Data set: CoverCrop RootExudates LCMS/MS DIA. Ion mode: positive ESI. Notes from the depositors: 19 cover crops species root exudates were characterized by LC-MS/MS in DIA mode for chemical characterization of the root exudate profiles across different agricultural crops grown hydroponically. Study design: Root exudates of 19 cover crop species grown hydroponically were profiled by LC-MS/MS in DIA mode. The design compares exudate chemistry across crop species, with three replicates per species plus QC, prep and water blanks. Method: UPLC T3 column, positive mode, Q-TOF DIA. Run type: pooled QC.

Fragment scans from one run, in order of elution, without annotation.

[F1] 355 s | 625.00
* 84.960, 100
* 91.054, 21
* 97.969, 24
* 105.070, 20
* 114.092, 20
* 149.024, 42
* 201.046, 62
* 207.066, 40
* 240.174, 22
* 265.108, 24
* 279.094, 74
* 301.075, 21
* 321.170, 19
* 347.184, 20
* 349.197, 21
* 363.143, 25
* 403.101, 21
* 464.259, 41
* 479.153, 19
* 507.315, 21
* 563.305, 20
* 575.892, 19

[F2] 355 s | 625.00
* 84.960, 100
* 91.055, 22
* 97.969, 27
* 105.069, 19
* 114.092, 24
* 149.024, 43
* 201.047, 66
* 207.065, 38
* 229.049, 17
* 240.175, 21
* 265.108, 22
* 279.094, 67
* 301.074, 20
* 347.184, 18
* 349.199, 21
* 363.144, 22
* 403.099, 25
* 461.141, 18
* 464.259, 41
* 479.153, 18
* 563.305, 22
* 575.892, 21

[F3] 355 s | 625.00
* 84.960, 100
* 91.054, 21
* 97.969, 20
* 105.070, 18
* 114.091, 19
* 149.023, 44
* 201.047, 57
* 207.066, 38
* 240.175, 19
* 265.107, 23
* 279.094, 73
* 301.075, 17
* 347.184, 20
* 349.199, 20
* 363.143, 23
* 397.126, 16
* 403.099, 26
* 461.142, 18
* 464.257, 24
* 479.152, 17
* 557.164, 30
* 575.892, 19

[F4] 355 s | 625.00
* 84.960, 100
* 97.969, 26
* 105.071, 19
* 114.092, 22
* 149.024, 56
* 201.047, 71
* 207.066, 41
* 229.049, 21
* 240.176, 20
* 244.208, 17
* 265.109, 20
* 279.095, 76
* 301.075, 19
* 347.183, 20
* 349.199, 18
* 363.142, 31
* 403.101, 34
* 461.143, 21
* 464.261, 18
* 557.163, 53
* 575.892, 18
* 623.201, 20

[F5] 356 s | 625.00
* 84.960, 100
* 91.055, 18
* 97.969, 28
* 105.071, 18
* 114.092, 23
* 149.024, 61
* 201.048, 78
* 207.066, 40
* 225.107, 20
* 229.049, 24
* 240.175, 21
* 265.107, 20
* 279.094, 77
* 301.075, 21
* 325.195, 19
* 347.181, 20
* 349.198, 25
* 363.142, 40
* 403.100, 30
* 557.163, 93
* 558.167, 21
* 623.202, 23

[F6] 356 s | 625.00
* 84.960, 80
* 91.055, 16
* 97.969, 20
* 114.091, 17
* 149.023, 40
* 201.047, 55
* 207.065, 23
* 225.107, 15
* 227.108, 14
* 240.176, 17
* 244.206, 14
* 279.094, 59
* 301.079, 16
* 317.184, 14
* 347.184, 17
* 349.198, 17
* 363.143, 34
* 403.100, 14
* 507.313, 13
* 557.162, 100
* 558.166, 24
* 575.894, 14

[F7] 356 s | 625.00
* 84.960, 59
* 91.055, 10
* 97.969, 15
* 114.092, 11
* 149.024, 25
* 201.047, 33
* 207.067, 18
* 240.175, 11
* 244.207, 10
* 252.176, 9
* 265.109, 11
* 279.094, 37
* 301.075, 11
* 317.184, 13
* 347.183, 11
* 349.199, 14
* 351.212, 11
* 363.142, 23
* 403.100, 9
* 557.163, 100
* 558.168, 24
* 575.891, 9

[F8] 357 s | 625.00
* 84.960, 37
* 91.054, 7
* 97.970, 10
* 114.091, 7
* 149.024, 17
* 201.046, 24
* 207.066, 13
* 240.175, 9
* 252.176, 6
* 265.109, 7
* 279.095, 30
* 301.078, 8
* 317.184, 9
* 347.181, 8
* 349.198, 9
* 351.213, 8
* 363.142, 15
* 403.100, 7
* 479.155, 6
* 557.164, 100
* 558.167, 25
* 575.891, 7

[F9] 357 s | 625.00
* 84.960, 32
* 97.969, 8
* 114.091, 6
* 149.024, 14
* 201.047, 21
* 207.066, 10
* 211.111, 6
* 240.175, 7
* 252.176, 5
* 265.108, 5
* 279.094, 22
* 317.183, 7
* 321.167, 5
* 347.181, 6
* 349.199, 6
* 351.214, 7
* 363.142, 14
* 479.155, 6
* 557.164, 100
* 558.167, 25
* 559.171, 5
* 575.896, 6

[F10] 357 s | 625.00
* 84.960, 30
* 91.055, 6
* 97.969, 7
* 114.092, 6
* 149.023, 10
* 201.047, 18
* 207.066, 7
* 211.111, 6
* 240.176, 5
* 244.208, 5
* 254.191, 5
* 279.094, 22
* 301.076, 5
* 321.169, 5
* 347.182, 5
* 349.198, 8
* 351.213, 6
* 363.144, 13
* 389.251, 6
* 557.163, 100
* 558.167, 26
* 559.169, 5

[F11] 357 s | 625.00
* 84.960, 33
* 91.054, 7
* 97.970, 8
* 114.092, 6
* 149.023, 14
* 201.047, 22
* 207.066, 11
* 211.111, 6
* 240.175, 6
* 244.209, 5
* 254.190, 7
* 256.206, 6
* 279.094, 23
* 301.076, 6
* 330.208, 6
* 347.181, 6
* 349.199, 7
* 351.213, 6
* 363.142, 13
* 389.252, 8
* 557.163, 100
* 558.167, 25

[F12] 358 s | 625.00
* 84.960, 49
* 91.054, 9
* 97.969, 10
* 114.092, 9
* 149.024, 23
* 201.047, 31
* 207.067, 17
* 211.112, 9
* 244.208, 9
* 254.189, 12
* 256.207, 7
* 279.094, 34
* 301.076, 10
* 330.206, 10
* 347.184, 8
* 349.200, 10
* 351.215, 9
* 363.144, 15
* 389.253, 12
* 403.102, 11
* 557.163, 100
* 558.166, 23

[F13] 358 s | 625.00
* 84.960, 90
* 91.054, 16
* 97.969, 21
* 100.076, 15
* 114.092, 19
* 149.025, 41
* 184.133, 20
* 201.047, 61
* 207.066, 28
* 211.112, 16
* 240.174, 15
* 254.191, 29
* 279.094, 62
* 301.077, 18
* 349.197, 24
* 351.213, 24
* 363.140, 19
* 389.253, 24
* 403.102, 20
* 513.138, 17
* 557.163, 100
* 558.167, 22

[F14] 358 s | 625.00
* 84.960, 100
* 91.054, 23
* 97.969, 21
* 114.092, 21
* 149.024, 40
* 184.133, 26
* 201.047, 60
* 207.066, 33
* 211.112, 18
* 240.175, 18
* 244.207, 18
* 252.174, 18
* 254.191, 25
* 256.207, 20
* 279.094, 66
* 301.077, 21
* 349.198, 23
* 351.214, 32
* 389.253, 28
* 403.101, 28
* 513.138, 26
* 557.164, 57

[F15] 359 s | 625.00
* 84.960, 100
* 91.055, 22
* 97.969, 26
* 149.023, 41
* 184.134, 39
* 201.047, 75
* 207.066, 39
* 211.113, 25
* 229.047, 23
* 240.176, 20
* 254.191, 24
* 279.095, 80
* 301.076, 21
* 337.184, 21
* 349.198, 27
* 351.212, 38
* 366.226, 27
* 389.251, 30
* 403.101, 29
* 486.274, 24
* 513.140, 33
* 557.164, 30

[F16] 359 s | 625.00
* 84.960, 100
* 91.054, 26
* 97.969, 26
* 100.076, 19
* 149.024, 36
* 184.134, 27
* 201.047, 74
* 207.066, 30
* 211.112, 25
* 240.174, 20
* 252.175, 23
* 279.094, 72
* 301.075, 20
* 337.179, 19
* 349.199, 25
* 351.215, 56
* 366.226, 46
* 367.180, 26
* 389.252, 36
* 403.100, 19
* 486.272, 34
* 513.137, 30

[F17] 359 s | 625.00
* 84.960, 100
* 91.054, 23
* 97.970, 24
* 114.092, 24
* 149.025, 28
* 201.047, 67
* 207.066, 25
* 211.112, 23
* 240.177, 18
* 252.176, 21
* 279.093, 74
* 301.076, 20
* 337.175, 19
* 349.196, 18
* 351.213, 92
* 366.225, 50
* 367.180, 38
* 373.195, 19
* 389.252, 50
* 486.272, 35
* 513.139, 19
* 576.385, 21

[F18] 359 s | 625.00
* 84.960, 61
* 91.055, 16
* 97.969, 14
* 105.070, 14
* 114.092, 13
* 133.102, 13
* 149.024, 17
* 201.047, 44
* 207.066, 17
* 211.112, 15
* 252.174, 14
* 279.094, 42
* 337.177, 13
* 349.200, 18
* 351.214, 100
* 352.218, 18
* 366.225, 31
* 367.180, 43
* 373.197, 21
* 389.251, 39
* 486.273, 26
* 576.386, 16

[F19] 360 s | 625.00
* 84.960, 42
* 91.055, 15
* 97.969, 9
* 105.070, 11
* 114.093, 9
* 149.023, 14
* 201.047, 29
* 207.065, 12
* 211.112, 12
* 251.096, 9
* 252.176, 12
* 279.094, 33
* 349.197, 10
* 351.214, 100
* 352.217, 19
* 366.225, 18
* 367.180, 40
* 373.195, 21
* 389.252, 34
* 486.272, 15
* 503.226, 10
* 576.384, 11

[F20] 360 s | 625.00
* 84.960, 37
* 91.055, 14
* 97.970, 9
* 105.071, 11
* 149.024, 17
* 201.047, 34
* 207.066, 14
* 211.113, 12
* 252.177, 11
* 265.108, 9
* 279.094, 34
* 301.077, 9
* 337.178, 9
* 351.214, 100
* 352.217, 16
* 366.226, 12
* 367.181, 39
* 373.197, 18
* 389.251, 35
* 486.272, 11
* 503.227, 10
* 576.385, 13

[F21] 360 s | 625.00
* 84.960, 52
* 91.055, 18
* 105.071, 14
* 149.024, 30
* 201.046, 37
* 207.066, 20
* 211.113, 17
* 252.175, 16
* 265.108, 12
* 279.094, 40
* 337.177, 14
* 349.194, 13
* 351.214, 100
* 352.217, 17
* 367.180, 41
* 373.196, 19
* 389.251, 51
* 407.169, 14
* 493.169, 21
* 517.169, 18
* 563.300, 11
* 576.385, 17

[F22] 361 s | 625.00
* 84.960, 83
* 91.054, 25
* 97.969, 22
* 149.024, 67
* 201.048, 54
* 207.067, 43
* 211.113, 27
* 252.175, 21
* 265.109, 31
* 279.094, 63
* 337.178, 21
* 349.200, 19
* 351.214, 100
* 367.182, 41
* 373.196, 19
* 389.251, 99
* 407.169, 23
* 493.170, 63
* 517.170, 37
* 563.303, 25
* 576.385, 31
* 607.328, 18

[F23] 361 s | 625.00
* 84.960, 73
* 97.970, 16
* 149.023, 62
* 201.047, 50
* 207.066, 38
* 211.112, 22
* 252.175, 17
* 265.108, 34
* 279.094, 51
* 310.181, 17
* 337.179, 20
* 349.198, 17
* 351.214, 49
* 367.182, 22
* 389.251, 89
* 390.256, 16
* 407.168, 23
* 493.169, 100
* 494.173, 19
* 517.171, 34
* 563.306, 21
* 576.386, 21

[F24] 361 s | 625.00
* 84.960, 45
* 97.969, 11
* 149.024, 45
* 201.047, 29
* 207.067, 29
* 211.111, 14
* 265.108, 28
* 279.094, 33
* 291.158, 13
* 310.182, 23
* 337.178, 11
* 349.197, 10
* 351.214, 18
* 389.252, 70
* 390.256, 13
* 407.167, 14
* 493.169, 100
* 494.173, 20
* 517.171, 22
* 563.305, 13
* 576.388, 18
* 576.887, 10

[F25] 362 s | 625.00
* 84.960, 33
* 91.055, 7
* 97.969, 7
* 149.023, 33
* 201.046, 20
* 207.066, 20
* 211.112, 11
* 265.108, 21
* 269.099, 7
* 279.094, 21
* 291.158, 10
* 310.180, 21
* 337.179, 8
* 349.198, 8
* 351.214, 7
* 389.251, 51
* 390.256, 9
* 407.169, 9
* 493.168, 100
* 494.172, 22
* 517.172, 11
* 576.385, 9

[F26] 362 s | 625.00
* 84.960, 25
* 91.054, 6
* 97.969, 6
* 149.024, 27
* 201.047, 17
* 207.066, 16
* 211.112, 10
* 229.068, 8
* 265.107, 22
* 269.101, 9
* 279.094, 20
* 291.158, 9
* 301.076, 6
* 310.181, 20
* 337.180, 7
* 389.252, 45
* 390.255, 7
* 407.169, 7
* 493.169, 100
* 494.173, 20
* 576.386, 7
* 601.191, 11

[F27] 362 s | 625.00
* 84.960, 21
* 97.969, 6
* 149.024, 21
* 201.047, 14
* 207.066, 15
* 211.112, 8
* 229.068, 6
* 265.108, 19
* 266.174, 6
* 269.101, 9
* 279.094, 13
* 291.157, 6
* 310.181, 16
* 337.179, 6
* 349.199, 5
* 389.252, 38
* 390.255, 7
* 493.169, 100
* 494.172, 21
* 576.386, 6
* 601.190, 26
* 602.194, 8

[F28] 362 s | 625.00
* 84.960, 19
* 149.024, 17
* 171.066, 6
* 201.047, 13
* 207.066, 12
* 211.112, 8
* 229.069, 5
* 265.107, 22
* 266.173, 9
* 269.100, 9
* 279.095, 14
* 291.158, 6
* 310.181, 13
* 337.179, 7
* 349.199, 5
* 389.251, 34
* 390.255, 6
* 493.168, 100
* 494.172, 21
* 576.385, 5
* 601.190, 50
* 602.193, 14

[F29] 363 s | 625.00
* 84.960, 16
* 149.024, 16
* 171.066, 6
* 201.048, 11
* 207.066, 12
* 211.113, 7
* 229.069, 6
* 265.108, 20
* 266.173, 11
* 269.101, 8
* 279.094, 12
* 282.138, 5
* 310.181, 8
* 337.179, 5
* 338.211, 5
* 389.252, 32
* 390.255, 6
* 493.169, 100
* 494.173, 22
* 601.190, 75
* 602.194, 21
* 603.198, 5

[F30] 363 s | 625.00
* 84.960, 14
* 149.024, 15
* 171.066, 4
* 201.047, 10
* 207.066, 9
* 211.113, 7
* 229.069, 6
* 265.107, 16
* 266.172, 10
* 269.100, 9
* 279.094, 12
* 282.138, 5
* 337.179, 6
* 338.211, 5
* 349.199, 5
* 389.251, 33
* 390.255, 5
* 493.168, 93
* 494.172, 20
* 601.189, 100
* 602.193, 28
* 603.195, 6
